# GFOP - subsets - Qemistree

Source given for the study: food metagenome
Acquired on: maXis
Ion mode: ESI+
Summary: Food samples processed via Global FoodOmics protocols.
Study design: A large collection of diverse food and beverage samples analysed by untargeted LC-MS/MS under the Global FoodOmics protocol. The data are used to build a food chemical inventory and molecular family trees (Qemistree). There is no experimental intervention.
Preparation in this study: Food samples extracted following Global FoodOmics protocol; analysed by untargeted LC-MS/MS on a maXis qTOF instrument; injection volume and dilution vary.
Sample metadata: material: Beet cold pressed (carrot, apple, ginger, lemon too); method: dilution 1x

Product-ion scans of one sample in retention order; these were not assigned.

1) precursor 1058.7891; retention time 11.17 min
#Product m/z	rel. int.
89.0616	3
133.0862	11
177.1132	4
195.1250	5
239.1480	3
245.2257	6
263.2367	15
307.2631	100
308.2677	23
309.2740	8
351.2899	4
965.5513	4
1054.7435	4
1055.2424	8
1055.7555	32
1056.2605	34
1056.7610	23
1057.2672	14

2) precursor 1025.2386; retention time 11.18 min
#Product m/z	rel. int.
89.0609	3
133.0880	10
144.0772	5
166.0903	5
177.1130	6
188.1040	5
245.2255	7
263.2367	17
307.2636	100
308.2669	21
309.2780	6
592.3814	7
592.8843	5
603.3722	4
745.4154	3
877.5011	18
878.5038	10
921.5290	7
922.5318	3
1025.2428	87

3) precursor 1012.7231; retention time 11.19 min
#Product m/z	rel. int.
89.0592	3
133.0848	9
166.0908	3
177.1107	4
245.2266	8
263.2360	11
264.2424	3
289.2505	3
307.2632	100
308.2663	23
309.2776	15
592.3779	4
877.5005	10
878.5001	6
1010.3603	5
1010.7083	4
1012.7381	21

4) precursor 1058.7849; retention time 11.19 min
#Product m/z	rel. int.
133.0848	9
177.1111	7
195.1203	3
245.2262	5
263.2375	13
307.2631	100
308.2672	23
309.2751	5
1054.7412	4
1055.2404	7
1055.7535	32
1056.2577	37
1056.7585	23
1057.2687	14

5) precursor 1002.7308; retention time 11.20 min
#Product m/z	rel. int.
89.0608	4
133.0863	7
177.1120	5
195.1208	3
239.1487	5
245.2265	6
263.2371	13
264.2403	3
307.2628	100
308.2663	23
309.2730	10
351.2917	3
569.3093	3
833.4798	6
834.4858	3
877.5019	5
999.0275	5
999.3580	8
999.6942	19
1000.0283	17
1000.3630	13
1000.6962	8
1001.0227	4
1002.7257	26

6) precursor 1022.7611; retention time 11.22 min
#Product m/z	rel. int.
133.0857	11
166.0899	4
177.1107	4
188.1023	4
245.2251	8
263.2368	17
307.2634	100
308.2673	21
309.2754	7
592.3818	8
592.8855	4
877.5016	18
878.5001	8
921.5286	4
1018.7626	3
1019.2675	6
1019.7025	7
1019.7690	5
1020.0354	14
1020.3683	12
1020.7091	9
1021.0356	6

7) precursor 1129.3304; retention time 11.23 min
#Product m/z	rel. int.
133.0868	4
245.2259	9
263.2367	16
264.2403	5
281.2437	3
307.2635	100
308.2670	19
309.2746	4
679.9692	3
1051.6790	15
1052.6836	8
1053.6808	3
1129.3325	77

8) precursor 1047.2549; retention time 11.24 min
#Product m/z	rel. int.
89.0604	3
133.0863	7
144.0782	4
166.0899	6
177.1133	5
188.1037	5
245.2260	8
263.2374	14
264.2415	3
307.2633	80
308.2657	20
309.2730	5
614.3948	9
614.8943	6
625.3868	4
625.8809	3
657.3618	3
745.4193	3
921.5245	19
922.5281	9
923.5239	3
965.5515	4
1043.3822	3
1043.7234	7
1044.0566	6
1044.3929	5
1044.7498	4
1047.2540	100

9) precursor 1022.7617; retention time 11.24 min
#Product m/z	rel. int.
89.0600	4
133.0862	9
144.0774	4
166.0895	5
177.1117	5
232.1296	4
245.2278	6
263.2365	15
264.2383	4
281.2490	3
307.2635	100
308.2668	21
309.2746	6
592.3802	8
592.8807	5
701.3873	3
877.5021	19
878.5052	8
921.5242	4
1018.7657	3
1019.2668	6
1019.7026	7
1019.7595	4
1020.0387	12
1020.2733	3
1020.3706	11
1020.7070	11
1021.0427	6

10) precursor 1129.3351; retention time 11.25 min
#Product m/z	rel. int.
133.0867	5
245.2269	10
263.2370	22
264.2401	4
281.2484	4
307.2630	100
308.2658	24
309.2711	5
679.4683	4
1051.6730	18
1052.6803	8
1053.6847	4
1096.7045	3
1127.7990	3
1129.3340	89

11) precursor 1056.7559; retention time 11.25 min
#Product m/z	rel. int.
89.0607	4
133.0855	8
177.1116	6
245.2268	8
263.2367	11
264.2397	4
307.2631	100
308.2666	22
309.2771	7
636.4037	4
636.9091	3
965.5518	6
966.5543	3
1053.7328	3
1054.7389	11
1055.2384	9
1056.7621	21

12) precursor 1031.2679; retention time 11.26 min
#Product m/z	rel. int.
109.1020	3
133.0854	10
144.0774	3
177.1125	6
245.2257	6
263.2369	14
307.2637	100
308.2674	24
309.2753	7
614.3964	7
921.5226	13
922.5336	5
1028.3705	5
1028.7104	8
1029.0446	8
1029.3802	9
1029.7217	7

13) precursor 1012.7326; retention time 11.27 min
#Product m/z	rel. int.
89.0614	4
133.0865	8
177.1113	4
245.2259	7
263.2361	13
307.2631	100
308.2674	24
309.2771	15
310.2823	4
592.3810	4
877.5005	12
878.5051	4
1010.7110	3
1012.7324	28

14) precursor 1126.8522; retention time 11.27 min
#Product m/z	rel. int.
245.2265	9
263.2371	14
264.2406	4
281.2447	3
307.2630	100
308.2675	24
309.2767	5
679.4717	3
679.9693	3
1051.6779	15
1052.6838	8

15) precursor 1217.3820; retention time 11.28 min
#Product m/z	rel. int.
133.0851	7
177.1105	4
195.1241	4
239.1500	4
245.2253	8
263.2366	15
264.2407	4
281.2465	5
307.2632	100
308.2662	24
309.2705	6
363.2451	4
1214.8962	4
1215.8777	4
1217.3838	75

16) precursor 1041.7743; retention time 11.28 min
#Product m/z	rel. int.
89.0613	4
133.0851	10
144.0759	5
166.0907	4
177.1125	7
210.1168	3
245.2260	7
263.2367	15
264.2383	3
281.2465	4
307.2629	100
308.2657	20
309.2756	6
614.3937	8
614.8962	4
921.5240	21
922.5258	8
1037.7445	4
1038.2535	9
1038.7494	7
1039.2648	5
1041.7778	5

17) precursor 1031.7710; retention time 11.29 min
#Product m/z	rel. int.
89.0604	3
133.0858	9
144.0776	4
163.1463	3
166.0889	4
177.1124	6
188.1035	5
245.2265	9
263.2367	13
307.2635	100
308.2669	25
309.2744	6
614.3961	5
614.8970	4
921.5265	13
922.5287	7
1028.3704	4
1028.7102	8
1029.0442	11
1029.3817	9
1029.7150	9
1030.0487	5

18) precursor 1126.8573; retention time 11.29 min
#Product m/z	rel. int.
133.0849	4
245.2273	8
263.2361	14
281.2489	3
307.2641	100
308.2675	19
309.2748	5
1051.6776	15
1052.6855	7
1095.7010	4
1123.0951	3
1123.4265	3

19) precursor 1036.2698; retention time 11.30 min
#Product m/z	rel. int.
133.0867	11
177.1113	5
245.2269	6
263.2366	14
264.2394	3
307.2637	98
308.2667	23
309.2779	12
765.5020	3
921.5203	5
922.5310	4
1032.7346	6
1033.2267	6
1033.7450	72
1034.2469	100
1034.3802	12
1034.7429	67
1036.2557	4

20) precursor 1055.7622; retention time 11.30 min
#Product m/z	rel. int.
89.0611	4
133.0868	9
177.1114	4
245.2260	8
263.2368	12
307.2636	100
308.2666	21
309.2783	7
351.2907	3
965.5502	7
1053.7240	3
1053.7772	3
1055.7555	28

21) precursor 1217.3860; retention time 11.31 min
#Product m/z	rel. int.
133.0858	7
177.1127	4
195.1223	3
239.1502	6
245.2262	9
263.2380	17
281.2495	6
307.2635	100
308.2667	24
309.2754	5
363.2444	3
768.0168	3
1214.9061	6
1215.8175	3
1217.3846	79

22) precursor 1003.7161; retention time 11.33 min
#Product m/z	rel. int.
133.0866	12
166.0922	3
177.1149	4
245.2275	6
263.2359	12
307.2633	100
308.2665	21
309.2750	6
570.3650	3
833.4697	5
877.4982	5
999.6945	7
1000.0284	12
1000.3654	12
1000.6969	7
1001.0224	5

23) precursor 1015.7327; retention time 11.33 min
#Product m/z	rel. int.
133.0863	8
177.1133	6
245.2249	6
263.2365	10
307.2635	100
308.2663	20
309.2757	14
877.5029	5
1011.7307	19
1012.2344	46
1012.7366	34
1013.2410	17
1013.7305	12
1014.0387	9
1015.7318	20

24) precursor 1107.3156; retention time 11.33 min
#Product m/z	rel. int.
133.0871	7
177.1112	4
245.2267	7
263.2372	13
264.2371	4
281.2460	3
307.2026	4
307.2639	100
308.2674	22
309.2765	6
1007.6346	5
1103.7743	4
1104.7881	4
1105.2812	3
1105.3242	4
1105.7935	5
1107.3168	46

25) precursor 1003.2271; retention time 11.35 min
#Product m/z	rel. int.
89.0620	3
133.0856	9
177.1127	5
245.2281	7
263.2366	13
264.2396	4
283.1753	4
289.2569	4
307.2632	100
308.2669	20
309.2773	5
833.4786	5
834.4709	4
877.4996	6
999.3654	5
999.6977	16
1000.0289	14
1000.3659	11
1000.6948	7
1001.0325	5
1003.2267	37

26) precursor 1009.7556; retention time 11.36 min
#Product m/z	rel. int.
89.0614	5
123.1178	3
133.0851	12
177.1113	6
188.1024	4
245.2248	8
263.2373	14
307.2627	100
308.2645	24
309.2794	15
310.2787	3
592.3820	4
877.5027	10
878.5096	5
1005.6971	11
1006.0338	11
1006.3672	9
1006.6937	3

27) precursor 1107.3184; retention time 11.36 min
#Product m/z	rel. int.
89.0611	4
133.0864	10
163.1485	4
177.1127	5
245.2273	8
263.2378	12
264.2376	4
283.1737	4
307.2631	100
308.2674	22
309.2784	4
1007.6470	6
1008.6506	5
1103.7698	5
1104.8051	4
1105.2950	6
1105.7998	6
1107.3210	51

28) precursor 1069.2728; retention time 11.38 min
#Product m/z	rel. int.
89.0584	4
95.0851	3
133.0859	11
144.0781	4
166.0900	4
177.1099	4
245.2260	7
263.2371	14
307.2639	100
308.2664	25
309.2767	7
311.2919	5
636.4052	5
636.9086	4
637.4140	3
789.4395	3
965.5499	11
966.5508	5
1065.0775	4
1066.7963	3
1069.2686	67

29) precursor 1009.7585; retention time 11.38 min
#Product m/z	rel. int.
89.0600	4
133.0851	8
177.1111	4
245.2280	11
263.2378	12
307.2636	100
308.2657	21
309.2773	14
310.2807	5
592.3781	4
592.8810	3
877.5002	14
878.5050	4
1005.6974	11
1006.0345	7
1006.3749	5
1006.6934	5
1007.0325	4

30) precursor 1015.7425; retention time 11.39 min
#Product m/z	rel. int.
89.0621	3
133.0871	7
177.1129	6
245.2269	8
263.2353	14
307.2635	100
308.2669	22
309.2745	14
877.5004	6
1011.7335	23
1012.2352	54
1012.7360	41
1013.2379	21
1013.7343	13
1014.0303	9
1015.7307	29
